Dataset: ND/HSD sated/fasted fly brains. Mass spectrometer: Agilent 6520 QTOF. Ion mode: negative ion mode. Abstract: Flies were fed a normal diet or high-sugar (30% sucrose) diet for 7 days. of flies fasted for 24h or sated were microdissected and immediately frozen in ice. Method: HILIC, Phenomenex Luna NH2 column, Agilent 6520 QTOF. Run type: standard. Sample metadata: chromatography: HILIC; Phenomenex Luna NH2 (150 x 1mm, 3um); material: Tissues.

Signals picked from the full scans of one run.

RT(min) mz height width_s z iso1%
23.15 246.971 1.1e3 10 - -
23.15 464.944 9.0e2 11 - -
23.15 984.007 7.9e2 9 - -
23.15 138.979 7.7e2 23 - -
23.15 378.970 7.6e2 15 - -
23.15 158.929 6.8e2 9 - -
23.17 596.843 1.5e3 12 - -
23.17 484.913 1.3e3 8 - -
23.17 438.945 1.2e3 16 - -
23.17 454.917 1.1e3 6 - -
23.17 275.882 1.0e3 21 - -
23.17 640.866 7.6e2 15 - -
23.17 595.816 7.5e2 13 - -
23.17 442.960 6.6e2 6 - -
23.18 614.874 1.7e3 13 1 36
23.18 380.923 1.7e3 8 - -
23.18 404.973 1.1e3 12 - -
23.18 454.924 9.6e2 15 - -
23.18 208.072 9.5e2 49 - -
23.18 544.866 8.8e2 9 - -
23.18 674.833 7.5e2 8 - -
23.18 516.797 6.2e2 10 - -
23.20 96.971 1.5e3 18 - -
23.20 371.868 1.4e3 53 - -
23.20 176.935 9.6e2 5 - -
23.20 324.945 9.4e2 9 - -
23.20 282.969 8.7e2 13 - -
23.20 537.809 6.5e2 12 - -
23.22 330.908 1.2e3 12 - -
23.22 655.791 1.1e3 16 - -
23.22 640.780 7.0e2 6 - -
23.22 551.824 6.6e2 17 - -
23.23 691.976 1.0e3 32 - -
23.23 655.798 9.9e2 16 - -
23.23 276.877 8.3e2 17 - -
23.23 207.979 6.7e2 15 - -
23.25 353.859 1.2e3 57 - -
23.25 1034.993 7.8e2 55 - -
23.25 312.977 7.6e2 9 - -
23.25 235.920 7.4e2 34 - -
23.25 786.765 6.3e2 53 - -
23.27 309.507 8.1e2 21 - -
23.27 581.816 7.6e2 13 - -
23.28 381.906 7.3e2 55 - -
23.30 198.955 7.4e2 16 - -
23.30 408.873 6.4e2 7 - -
23.30 364.983 6.1e2 7 - -
23.32 214.916 1.6e3 13 - -
23.32 624.820 6.7e2 21 - -
23.32 330.847 6.6e2 42 - -
23.35 358.882 1.1e3 31 - -
23.35 456.963 7.1e2 9 - -
23.35 716.758 6.2e2 7 - -
23.37 276.932 7.3e2 27 - -
23.37 287.912 6.5e2 29 - -
23.38 442.871 1.2e3 65 - -
23.40 630.794 7.5e2 36 - -
23.42 594.777 1.6e3 60 - -
23.42 458.826 1.4e3 9 - -
23.42 212.915 1.0e3 26 - -
23.42 94.982 6.4e2 33 - -
23.43 191.021 1.8e3 8 - -
23.43 343.999 1.1e3 24 - -
23.43 272.881 8.8e2 21 - -
23.45 114.926 9.2e2 60 - -
23.45 699.805 7.1e2 8 - -
23.45 735.770 7.0e2 22 - -
23.47 288.910 1.6e3 14 - -
23.47 339.897 9.4e2 64 - -
23.47 397.535 8.1e2 12 - -
23.47 362.901 6.7e2 22 - -
23.47 312.979 6.3e2 5 - -
23.48 502.840 9.2e2 26 - -
23.48 597.816 6.3e2 16 - -
23.50 198.950 7.9e2 11 - -
23.50 807.990 6.3e2 44 - -
23.52 343.994 1.4e3 13 - -
23.52 176.932 1.0e3 22 - -
23.52 612.786 9.8e2 37 - -
23.52 276.882 8.3e2 14 - -
23.52 716.756 7.9e2 7 1 66
23.52 356.995 7.8e2 27 - -
23.52 613.784 6.9e2 21 - -
23.52 708.785 6.4e2 10 - -
23.53 658.792 1.2e3 56 - -
23.53 553.818 1.1e3 52 - -
23.53 374.856 9.0e2 20 - -
23.55 455.835 1.7e3 72 - -
23.55 141.018 6.6e2 12 - -
23.55 373.866 6.6e2 23 - -
23.57 254.905 1.5e3 29 - -
23.57 652.052 7.8e2 5 - -
23.57 212.913 7.7e2 20 - -
23.58 735.765 6.4e2 22 - -
23.60 314.895 1.0e3 27 - -
23.60 562.827 6.2e2 11 - -
23.62 322.927 7.1e2 6 - -
23.62 559.808 7.1e2 31 - -
23.63 371.538 1.3e3 17 - -
23.63 252.923 1.2e3 34 - -
